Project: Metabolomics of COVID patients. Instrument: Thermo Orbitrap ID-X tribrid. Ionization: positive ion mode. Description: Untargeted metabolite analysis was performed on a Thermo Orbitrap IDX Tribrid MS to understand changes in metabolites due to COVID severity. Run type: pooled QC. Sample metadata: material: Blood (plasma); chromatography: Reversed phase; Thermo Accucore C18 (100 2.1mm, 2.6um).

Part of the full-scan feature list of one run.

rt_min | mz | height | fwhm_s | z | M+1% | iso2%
1.46 | 181.0720 | 1.7e5 | 16 | - | - | -
1.46 | 329.0293 | 1.6e5 | 5 | - | - | -
1.47 | 155.0451 | 4.8e5 | 5 | - | - | -
1.47 | 187.0313 | 2.5e5 | 6 | - | - | -
1.47 | 214.0823 | 1.3e6 | 5 | 1 | 9 | -
1.47 | 293.0883 | 8.1e5 | 13 | - | - | -
1.47 | 294.0957 | 6.7e5 | 11 | - | - | -
1.47 | 144.9921 | 2.7e5 | 16 | - | - | -
1.47 | 293.1135 | 2.2e5 | 30 | - | - | -
1.47 | 263.1602 | 1.8e5 | 9 | - | - | -
1.47 | 182.0811 | 1.6e5 | 3 | - | - | -
1.48 | 104.1072 | 3.2e5 | 14 | - | - | -
1.49 | 118.0864 | 1.7e6 | 14 | - | - | -
1.49 | 123.0552 | 9.0e5 | 2 | - | - | -
1.49 | 102.0551 | 8.4e5 | 6 | - | - | -
1.49 | 293.1078 | 8.4e5 | 28 | - | - | -
1.49 | 235.0995 | 4.7e5 | 25 | - | - | -
1.49 | 331.0450 | 3.8e5 | 21 | - | - | -
1.49 | 162.1125 | 2.7e5 | 13 | - | - | -
1.49 | 231.1704 | 2.5e5 | 6 | - | - | -
1.49 | 235.0865 | 2.4e5 | 3 | - | - | -
1.49 | 367.9911 | 2.4e5 | 10 | - | - | -
1.49 | 74.0603 | 2.0e5 | 12 | - | - | -
1.50 | 139.0503 | 1.4e6 | 4 | 1 | 6 | -
1.50 | 155.0815 | 2.5e5 | 5 | - | - | -
1.50 | 221.0591 | 2.0e5 | 8 | - | - | -
1.50 | 296.1055 | 1.9e5 | 29 | - | - | -
1.50 | 369.1290 | 1.8e5 | 5 | - | - | -
1.50 | 293.1161 | 1.7e5 | 10 | - | - | -
1.51 | 293.0903 | 7.1e5 | 9 | - | - | -
1.51 | 102.9704 | 3.6e5 | 7 | - | - | -
1.52 | 166.0260 | 6.4e5 | 13 | - | - | -
1.52 | 294.0958 | 5.2e5 | 14 | - | - | -
1.52 | 190.1437 | 2.2e5 | 6 | - | - | -
1.52 | 261.1445 | 1.8e5 | 5 | - | - | -
1.52 | 276.1919 | 1.5e5 | 5 | - | - | -
1.53 | 293.0884 | 8.0e5 | 22 | - | - | -
1.53 | 172.1332 | 5.8e5 | 7 | 1 | 12 | -
1.53 | 349.0175 | 5.4e5 | 36 | - | - | -
1.53 | 175.0313 | 4.0e5 | 13 | 2 | 21 | -
